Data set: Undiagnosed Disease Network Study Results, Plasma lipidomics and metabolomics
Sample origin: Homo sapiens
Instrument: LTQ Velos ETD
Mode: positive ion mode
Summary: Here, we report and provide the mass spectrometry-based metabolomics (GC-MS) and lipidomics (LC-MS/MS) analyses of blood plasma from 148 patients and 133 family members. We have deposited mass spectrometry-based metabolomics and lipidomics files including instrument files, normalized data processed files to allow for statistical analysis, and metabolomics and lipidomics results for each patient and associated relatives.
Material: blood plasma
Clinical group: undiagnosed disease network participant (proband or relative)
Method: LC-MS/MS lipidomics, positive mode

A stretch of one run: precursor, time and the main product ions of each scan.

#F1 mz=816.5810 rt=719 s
- 327.2074(31)
- 429.2019(7)
- 541.3192(56)
- 557.2378(34)
- 559.2491(6)
- 651.3927(8)
- 669.2944(28)
- 687.3072(16)
- 798.1675(3)
- 799.4012(100)

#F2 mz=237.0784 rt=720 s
- 104.0746(100)
- 105.1389(24)
- 122.1108(11)
- 135.0006(19)
- 141.0495(13)
- 178.9969(13)
- 180.2101(28)
- 191.2417(11)
- 205.0605(13)
- 219.1703(100)

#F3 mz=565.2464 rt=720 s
- 104.1067(100)
- 105.1100(5)
- 124.9995(4)
- 184.0731(24)

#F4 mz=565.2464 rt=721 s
- 271.0811(12)
- 279.1450(14)
- 335.0997(23)
- 452.9825(13)
- 483.3086(10)
- 506.9367(10)
- 509.0942(100)
- 546.4875(12)
- 547.4597(32)
- 548.3560(11)

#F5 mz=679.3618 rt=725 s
- 561.3810(8)
- 581.3777(7)
- 594.3204(14)
- 596.9843(7)
- 619.3788(71)
- 621.4395(100)
- 643.3684(9)
- 647.6490(11)
- 661.6082(21)
- 662.5341(50)

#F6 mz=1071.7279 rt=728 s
- 541.5426(82)
- 923.3789(37)
- 928.8722(66)
- 935.2086(55)
- 954.6791(40)
- 986.6893(84)
- 1011.3544(53)
- 1013.2540(100)
- 1014.1487(71)
- 1027.8900(68)

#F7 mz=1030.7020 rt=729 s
- 327.1332(33)
- 429.1368(19)
- 541.2541(70)
- 557.1680(25)
- 643.2674(19)
- 755.3555(100)
- 771.2662(58)
- 865.3671(19)
- 883.3501(43)
- 1013.3621(41)

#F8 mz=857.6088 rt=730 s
- 656.4318(38)
- 739.2561(67)
- 741.2289(37)
- 772.2051(71)
- 773.0651(60)
- 775.1985(67)
- 797.3476(53)
- 799.2618(100)
- 813.7372(37)
- 839.4954(62)

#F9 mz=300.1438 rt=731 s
- 149.1013(15)
- 199.1221(16)
- 199.9744(15)
- 217.1794(12)
- 238.0943(14)
- 243.1869(13)
- 258.1598(11)
- 281.2782(18)
- 282.1562(45)
- 283.2388(100)

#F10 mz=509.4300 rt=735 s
- 123.1055(3)
- 154.0648(29)
- 356.2495(100)
- 357.2620(4)
- 460.1002(4)
- 478.3941(25)
- 479.3976(4)
- 491.2607(4)

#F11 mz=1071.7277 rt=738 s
- 771.3408(35)
- 902.9245(58)
- 941.5557(39)
- 955.3268(25)
- 986.2804(100)
- 989.6230(40)
- 1000.5328(52)
- 1011.4135(52)
- 1013.1751(37)
- 1014.1859(29)

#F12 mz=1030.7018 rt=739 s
- 101.0595(13)
- 111.0439(31)
- 129.0546(29)
- 197.1171(15)
- 215.1277(85)
- 327.2527(100)
- 429.2478(51)
- 541.3726(33)
- 643.3676(8)
- 755.4950(8)

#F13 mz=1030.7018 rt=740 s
- 327.1486(38)
- 429.1677(19)
- 541.2779(77)
- 557.1990(26)
- 643.3174(19)
- 755.3782(100)
- 771.3384(62)
- 865.3384(24)
- 883.3894(38)
- 1013.5332(37)

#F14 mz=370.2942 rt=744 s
- 98.0773(11)
- 123.0263(100)
- 154.0820(40)
- 199.1501(23)
- 217.1179(10)
- 243.2581(4)
- 310.3680(4)
- 311.3453(10)
- 339.2578(4)
- 352.3890(4)

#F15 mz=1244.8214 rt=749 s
- 101.0595(14)
- 111.0438(36)
- 129.0544(31)
- 197.1169(17)
- 215.1275(100)
- 283.1895(10)
- 327.2526(88)
- 429.2479(62)
- 541.3721(27)
- 643.3671(12)

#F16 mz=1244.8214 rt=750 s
- 429.1823(22)
- 541.3333(42)
- 643.2848(26)
- 755.4227(89)
- 771.3542(37)
- 883.5259(22)
- 969.5405(100)
- 985.4421(41)
- 1079.5646(24)
- 1097.6266(41)

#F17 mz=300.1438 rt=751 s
- 101.8697(24)
- 199.0387(42)
- 200.2207(39)
- 227.1539(20)
- 240.2049(97)
- 241.9739(41)
- 254.2984(57)
- 256.9510(29)
- 282.2855(100)
- 283.2621(98)

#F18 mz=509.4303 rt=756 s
- 123.1081(5)
- 154.0762(31)
- 356.2529(100)
- 357.3131(5)
- 449.2108(3)
- 478.4127(34)
- 491.0102(3)
- 492.5072(6)

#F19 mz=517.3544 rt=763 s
- 319.3116(9)
- 331.1414(23)
- 391.1976(16)
- 457.4551(11)
- 461.3277(8)
- 467.4142(29)
- 481.4459(25)
- 485.3990(10)
- 499.3757(100)
- 500.3725(9)

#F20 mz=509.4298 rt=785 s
- 154.0668(20)
- 356.2467(78)
- 357.3445(3)
- 478.3264(21)
- 479.4840(3)
- 491.3514(3)
- 492.3575(19)
- 509.4264(100)

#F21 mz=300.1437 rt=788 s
- 94.9835(46)
- 112.0334(80)
- 170.1897(64)
- 198.9962(46)
- 201.2199(26)
- 237.0301(27)
- 241.9668(77)
- 255.7627(52)
- 282.2593(46)
- 283.2822(100)

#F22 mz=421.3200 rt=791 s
- 85.0627(56)
- 86.0767(24)
- 126.9961(100)
- 128.0646(83)
- 148.9149(23)
- 275.3347(41)
- 276.1495(72)
- 277.1102(85)
- 294.2438(48)
- 295.1802(49)

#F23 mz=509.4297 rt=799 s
- 122.9792(4)
- 154.0198(28)
- 356.1689(100)
- 357.2614(5)
- 451.3510(7)
- 478.2819(30)
- 491.3704(6)
- 492.3215(4)

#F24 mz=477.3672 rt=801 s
- 123.0791(32)
- 184.1474(24)
- 263.3105(31)
- 337.1406(41)
- 395.1348(33)
- 417.2003(36)
- 445.3999(33)
- 451.2053(25)
- 459.3873(100)
- 460.2645(46)

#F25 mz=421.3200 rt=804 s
- 85.0494(45)
- 127.0573(86)
- 128.0367(59)
- 129.0741(21)
- 148.9075(27)
- 275.0331(37)
- 276.0943(100)
- 277.0777(98)
- 294.0885(33)
- 295.1127(41)

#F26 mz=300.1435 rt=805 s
- 122.0537(12)
- 159.1302(11)
- 177.0336(18)
- 199.0071(13)
- 200.0217(14)
- 227.8439(20)
- 236.1729(15)
- 242.0597(30)
- 282.1598(91)
- 283.1932(100)

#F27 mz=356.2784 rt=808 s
- 123.1004(70)
- 140.1312(100)
- 154.0634(32)
- 199.1022(17)
- 249.2093(17)
- 266.9579(37)
- 268.1406(64)
- 269.0401(25)
- 271.0173(20)
- 285.9451(22)

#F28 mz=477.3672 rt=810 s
- 280.8901(24)
- 337.2650(45)
- 338.1620(40)
- 391.7258(21)
- 418.3021(19)
- 419.1746(19)
- 442.2822(21)
- 445.3847(83)
- 459.3969(100)
- 460.2636(89)

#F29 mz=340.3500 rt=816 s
- 97.0380(4)
- 111.0806(3)
- 303.3779(5)
- 305.3680(52)
- 322.3902(18)
- 323.3695(100)

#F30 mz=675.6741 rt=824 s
- 184.0731(100)
- 185.0768(27)
- 186.0774(12)
- 338.3410(4)

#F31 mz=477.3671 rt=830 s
- 337.1233(100)
- 355.2161(12)
- 358.9377(25)
- 391.1785(20)
- 441.0682(13)
- 445.2083(25)
- 459.4868(55)
- 460.2414(77)
- 461.1192(19)
- 477.3626(52)

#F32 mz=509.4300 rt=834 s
- 123.1180(4)
- 154.0810(34)
- 356.2524(100)
- 357.2892(4)
- 478.3572(33)
- 479.3811(3)
- 491.4763(4)

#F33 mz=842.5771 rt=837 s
- 439.9790(8)
- 461.3486(9)
- 662.5038(9)
- 722.4893(7)
- 726.5688(10)
- 757.4681(100)
- 783.4556(29)
- 784.4498(39)
- 785.1918(7)
- 824.4762(11)

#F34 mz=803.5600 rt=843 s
- 203.1173(7)
- 204.0518(5)
- 219.0706(100)
- 220.0621(73)
- 221.0471(20)
- 729.4924(3)
- 730.3333(7)
- 784.7826(4)
- 786.2230(34)

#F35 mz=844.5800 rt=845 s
- 264.2295(91)
- 520.5580(62)
- 582.2164(68)
- 645.6136(70)
- 664.4783(100)
- 728.2643(85)
- 784.5928(97)
- 787.0661(74)
- 806.4024(84)
- 812.4517(91)

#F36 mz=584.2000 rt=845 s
- 237.0793(100)
- 238.0798(32)
- 239.0758(55)
- 311.0977(5)
- 313.0953(6)

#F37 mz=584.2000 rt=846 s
- 237.0609(24)
- 238.0510(11)
- 239.0463(16)
- 373.0829(5)
- 534.1682(8)
- 535.0954(100)

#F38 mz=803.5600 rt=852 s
- 203.0617(7)
- 204.0495(5)
- 219.1067(100)
- 220.1092(83)
- 221.1789(24)
- 729.4177(3)
- 730.3658(9)
- 784.8383(3)
- 785.7245(12)
- 786.3992(26)

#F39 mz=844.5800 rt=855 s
- 184.2140(25)
- 264.2516(62)
- 502.4740(53)
- 520.5825(100)
- 701.3041(31)
- 724.5498(52)
- 784.9895(39)
- 786.3994(50)
- 814.4164(23)
- 826.5220(32)

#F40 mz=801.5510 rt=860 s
- 124.9993(3)
- 184.0731(100)
- 185.0768(13)
- 219.1741(38)

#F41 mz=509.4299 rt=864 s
- 154.0498(32)
- 356.2051(100)
- 357.2912(3)
- 478.4295(25)
- 492.3423(4)

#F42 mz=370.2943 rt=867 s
- 98.0765(9)
- 122.9834(100)
- 154.0389(36)
- 199.0961(44)
- 203.0800(4)
- 217.1713(21)
- 243.2442(4)
- 311.2463(7)
- 339.2687(7)
- 352.2224(5)

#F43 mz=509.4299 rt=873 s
- 123.1104(3)
- 154.0829(25)
- 356.2853(81)
- 357.2688(6)
- 449.2963(3)
- 478.3745(22)
- 479.3124(3)
- 509.4348(100)

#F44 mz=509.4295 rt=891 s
- 123.1199(4)
- 154.1235(31)
- 356.1985(100)
- 357.2170(3)
- 478.3312(32)
- 491.3894(4)

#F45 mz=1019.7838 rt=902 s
- 400.9828(18)
- 857.6825(25)
- 879.4407(41)
- 903.4135(18)
- 956.3997(25)
- 959.4260(44)
- 961.2129(36)
- 981.3558(24)
- 982.7273(18)
- 983.6138(100)

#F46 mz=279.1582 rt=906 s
- 149.0232(100)

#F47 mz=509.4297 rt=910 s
- 154.0852(32)
- 356.2757(100)
- 357.2879(5)
- 478.3374(31)
- 491.4409(4)

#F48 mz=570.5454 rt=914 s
- 121.0336(7)
- 135.0371(11)
- 137.1336(5)
- 151.0768(5)
- 225.2298(38)
- 272.2950(100)
- 328.3302(13)
- 371.2174(6)
- 496.4961(10)
- 553.3510(13)

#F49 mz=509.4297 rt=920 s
- 123.0814(4)
- 154.0099(30)
- 356.2200(100)
- 357.3076(5)
- 478.2629(28)
- 479.3923(4)
- 491.1390(5)

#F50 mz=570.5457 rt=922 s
- 120.9720(6)
- 134.9828(9)
- 137.0020(6)
- 149.0068(8)
- 225.0815(44)
- 254.1913(20)
- 272.2018(100)
- 328.2726(14)
- 496.4053(8)
- 514.2593(14)

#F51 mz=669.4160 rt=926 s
- 221.8682(19)
- 224.0960(16)
- 328.0233(16)
- 499.2377(100)
- 506.2540(16)
- 555.2982(47)
- 574.8854(18)
- 595.1361(17)
- 600.5601(19)
- 613.2286(17)

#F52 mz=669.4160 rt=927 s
- 311.3326(25)
- 420.2848(22)
- 481.4497(19)
- 499.4144(16)
- 609.2775(16)
- 611.2739(100)
- 612.1978(22)
- 650.9456(13)
- 651.9471(14)
- 652.6334(20)

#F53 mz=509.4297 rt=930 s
- 154.1362(27)
- 356.2722(100)
- 357.3257(5)
- 449.2061(3)
- 478.3529(29)
- 479.3792(4)

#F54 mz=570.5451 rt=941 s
- 123.0862(7)
- 134.9665(12)
- 137.0179(6)
- 148.9650(8)
- 225.1420(49)
- 254.2524(22)
- 271.2531(9)
- 272.2693(100)
- 328.2523(14)
- 496.5779(13)

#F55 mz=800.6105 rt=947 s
- 146.9817(37)
- 184.0733(54)
- 330.3280(5)
- 513.2347(6)
- 570.5447(18)
- 595.4694(15)
- 617.4521(100)
- 712.4839(13)
- 713.4902(20)
- 741.4515(14)

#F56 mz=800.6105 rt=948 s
- 184.0296(7)
- 231.0910(13)
- 511.2400(4)
- 520.3369(4)
- 570.6170(13)
- 617.5076(20)
- 712.5089(19)
- 713.4949(18)
- 741.4213(100)
- 742.5220(4)

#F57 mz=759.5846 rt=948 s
- 280.9759(40)
- 284.3136(40)
- 416.1111(38)
- 504.0134(31)
- 570.0169(42)
- 632.7928(30)
- 635.3175(33)
- 700.3417(92)
- 701.6125(53)
- 742.5449(100)

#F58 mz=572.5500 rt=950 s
- 135.0772(14)
- 225.1877(51)
- 226.2086(35)
- 254.2874(19)
- 255.2918(20)
- 272.2966(100)
- 273.3215(98)
- 328.3465(11)
- 329.3360(15)
- 497.5038(19)

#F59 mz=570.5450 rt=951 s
- 123.0468(8)
- 134.9782(12)
- 137.0420(6)
- 149.0568(7)
- 225.1314(53)
- 254.3150(18)
- 271.2819(7)
- 272.2461(100)
- 328.2623(14)
- 496.5316(11)

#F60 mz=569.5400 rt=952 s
- 122.9905(7)
- 134.9890(12)
- 137.0004(6)
- 148.9872(8)
- 207.0926(6)
- 225.0881(46)
- 254.1983(23)
- 272.2063(100)
- 328.2540(11)
- 496.4069(11)

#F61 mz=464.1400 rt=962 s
- 147.0655(8)
- 149.0448(15)
- 151.0412(4)
- 225.0411(4)
- 341.0176(16)
- 342.0174(14)
- 343.0153(100)
- 359.0301(8)
- 361.0259(43)
- 431.0869(30)

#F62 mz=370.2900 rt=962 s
- 81.0693(4)
- 98.0624(5)
- 123.0444(33)
- 154.1234(18)
- 199.1204(7)
- 217.0486(3)
- 339.2194(4)
- 355.1752(5)
- 355.7766(5)
- 361.2765(100)

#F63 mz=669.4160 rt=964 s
- 460.8076(4)
- 483.4278(5)
- 542.5693(8)
- 543.2798(7)
- 544.2489(9)
- 545.5276(11)
- 596.6106(4)
- 611.3475(100)
- 612.6921(5)
- 624.3332(6)

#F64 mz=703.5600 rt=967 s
- 183.9871(100)
- 184.9788(29)
- 185.9846(11)
- 685.4404(9)

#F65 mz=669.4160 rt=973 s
- 333.2727(5)
- 545.5940(7)
- 553.1868(5)
- 568.5641(4)
- 611.3729(100)
- 614.5475(5)
- 620.3123(6)
- 633.1963(6)
- 651.5551(6)
- 652.5645(10)

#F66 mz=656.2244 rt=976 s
- 236.9880(24)
- 311.0264(4)
- 606.4147(11)
- 607.0776(100)

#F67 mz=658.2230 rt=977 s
- 163.0602(7)
- 237.0791(100)
- 238.0797(30)
- 239.0756(42)
- 311.0974(5)
- 313.0954(4)

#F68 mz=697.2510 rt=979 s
- 262.2797(6)
- 443.1802(6)
- 516.4727(44)
- 517.5110(16)
- 534.4301(11)
- 535.5117(9)
- 637.1754(6)
- 638.4103(100)
- 678.5442(6)
- 679.4308(20)

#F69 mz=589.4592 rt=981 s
- 235.8282(4)
- 313.3262(4)
- 333.1660(4)
- 501.2249(7)
- 517.5285(6)
- 527.2172(4)
- 529.5605(6)
- 531.3597(100)
- 570.7596(14)
- 571.6424(16)

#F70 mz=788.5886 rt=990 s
- 130.0025(4)
- 184.0730(100)
- 203.0336(5)
- 316.0047(4)
- 343.0362(4)
- 406.7091(4)
- 450.3051(7)
- 502.3282(13)
- 640.0526(4)
- 694.6831(4)

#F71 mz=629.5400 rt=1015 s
- 203.1424(4)
- 204.1290(3)
- 269.1929(6)
- 270.1845(7)
- 341.2851(68)
- 342.2943(100)
- 343.2610(43)

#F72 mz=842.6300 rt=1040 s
- 464.3737(8)
- 502.3965(28)
- 600.2512(15)
- 659.3907(6)
- 782.5849(5)
- 783.5698(11)
- 784.5690(57)
- 804.5518(100)
- 805.6093(30)
- 806.5441(5)

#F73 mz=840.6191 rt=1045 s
- 502.2786(12)
- 504.3212(5)
- 655.5306(21)
- 657.4949(6)
- 778.6194(5)
- 780.5187(18)
- 781.5446(41)
- 782.5082(100)
- 783.6586(4)
- 805.5385(7)

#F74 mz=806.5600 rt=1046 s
- 184.0074(49)
- 622.4871(18)
- 623.4689(7)
- 745.5828(10)
- 746.4793(100)
- 747.4359(34)

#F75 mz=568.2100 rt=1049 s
- 237.1046(100)
- 238.0902(41)
- 239.0663(66)
- 311.1434(12)
- 312.1741(6)
- 313.2018(11)
- 373.1881(4)
- 387.1505(7)
- 447.0851(9)
- 461.2942(4)

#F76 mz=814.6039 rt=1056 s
- 110.0307(4)
- 163.9114(5)
- 184.0731(100)
- 258.2638(6)
- 290.8527(5)
- 510.9040(5)
- 596.4388(5)
- 629.5393(6)
- 779.9969(5)
- 812.5278(5)

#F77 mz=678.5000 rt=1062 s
- 95.0851(4)
- 109.1010(5)
- 184.0731(6)
- 209.1896(4)
- 210.1932(4)
- 535.4716(12)
- 536.4745(13)
- 537.4780(100)

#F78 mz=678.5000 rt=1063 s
- 535.5113(12)
- 536.5045(16)
- 537.4241(100)

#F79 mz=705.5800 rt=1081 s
- 184.0730(100)
- 185.0766(26)
- 186.0773(11)

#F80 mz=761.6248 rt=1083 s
- 184.0036(100)
- 478.5002(19)
- 526.4493(11)
- 599.5609(11)
- 621.4582(14)
- 633.9916(19)
- 702.6329(34)
- 703.5657(31)
- 732.6449(25)
- 743.6360(64)

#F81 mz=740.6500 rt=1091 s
- 183.9897(100)
- 184.9907(28)
- 185.9737(10)
- 599.5149(3)
- 710.6705(4)
- 722.5995(13)

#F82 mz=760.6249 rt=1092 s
- 146.9816(12)
- 184.0731(10)
- 537.5698(4)
- 577.5621(100)
- 701.5541(32)

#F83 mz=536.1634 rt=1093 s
- 147.0656(20)
- 149.0447(36)
- 221.0842(13)
- 223.0636(10)
- 281.0510(100)
- 299.0613(47)
- 326.9655(14)
- 341.0175(16)
- 344.9760(11)
- 415.0364(46)

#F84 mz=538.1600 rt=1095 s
- 147.0655(34)
- 149.0447(58)
- 281.0508(85)
- 282.0511(42)
- 283.0480(100)
- 299.0609(41)
- 301.0587(49)
- 328.9633(18)
- 343.0149(21)
- 417.0339(80)

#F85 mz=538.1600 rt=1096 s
- 281.0107(11)
- 282.0086(6)
- 283.0085(15)
- 504.4027(3)
- 505.0558(41)
- 521.0063(100)

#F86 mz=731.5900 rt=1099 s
- 184.0442(100)
- 185.0341(41)
- 186.1082(11)
- 237.0934(12)
- 238.1785(8)
- 682.0983(91)
- 683.1686(9)
- 713.6337(13)

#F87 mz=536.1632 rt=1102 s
- 147.0654(21)
- 149.0446(37)
- 221.0841(13)
- 223.0634(9)
- 281.0508(100)
- 299.0611(47)
- 326.9652(14)
- 341.0172(15)
- 344.9756(12)
- 415.0359(45)

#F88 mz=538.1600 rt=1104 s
- 147.0653(29)
- 149.0447(64)
- 281.0507(92)
- 282.0515(43)
- 283.0479(100)
- 299.0607(48)
- 301.0587(44)
- 328.9625(21)
- 343.0146(23)
- 417.0340(82)

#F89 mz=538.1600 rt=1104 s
- 281.0320(10)
- 282.1204(6)
- 283.0207(14)
- 505.0466(42)
- 521.0118(100)

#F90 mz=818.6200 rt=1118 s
- 184.0264(100)
- 677.5682(5)
- 759.5834(20)
- 760.4847(100)
- 780.6094(43)
- 781.4818(8)
- 789.4496(4)
- 800.6353(3)
- 801.5692(4)

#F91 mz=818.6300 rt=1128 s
- 184.0229(100)
- 677.1920(9)
- 759.4743(36)
- 760.5337(49)
- 780.4965(26)
- 781.6108(15)
- 801.8092(4)

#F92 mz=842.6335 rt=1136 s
- 659.5526(11)
- 783.4944(75)
- 784.5697(100)

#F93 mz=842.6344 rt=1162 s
- 184.0431(15)
- 462.5352(4)
- 783.5312(20)
- 784.5195(100)

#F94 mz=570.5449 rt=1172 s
- 123.1594(6)
- 134.9840(13)
- 137.0861(5)
- 149.0712(7)
- 225.1039(44)
- 254.2414(14)
- 271.2492(5)
- 272.2260(100)
- 328.3441(13)
- 496.5383(11)

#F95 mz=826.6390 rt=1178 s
- 184.0681(17)
- 464.3759(31)
- 479.2687(9)
- 504.3741(11)
- 641.5088(19)
- 643.5295(15)
- 765.3554(12)
- 766.4846(12)
- 767.5109(80)
- 768.5376(100)

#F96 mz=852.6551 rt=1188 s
- 313.2689(8)
- 438.3578(10)
- 490.3515(8)
- 504.4296(12)
- 548.0913(8)
- 711.7233(12)
- 792.7729(17)
- 793.6420(28)
- 794.6135(100)
- 817.7654(8)

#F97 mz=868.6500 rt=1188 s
- 490.3910(6)
- 809.3795(5)
- 810.5068(100)
- 818.4959(4)

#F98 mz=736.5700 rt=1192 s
- 124.9996(3)
- 184.0730(100)
- 185.0765(26)
- 186.0773(11)

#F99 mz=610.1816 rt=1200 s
- 149.0448(12)
- 221.0843(33)
- 239.0950(7)
- 266.9988(14)
- 281.0511(23)
- 285.0096(16)
- 299.0615(10)
- 355.0695(100)
- 400.9843(16)
- 415.0365(10)

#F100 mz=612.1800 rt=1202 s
- 149.0446(17)
- 221.0840(38)
- 223.0804(16)
- 266.9986(15)
- 281.0508(20)
- 285.0093(15)
- 355.0693(69)
- 356.0702(45)
- 357.0672(100)
- 402.9818(20)
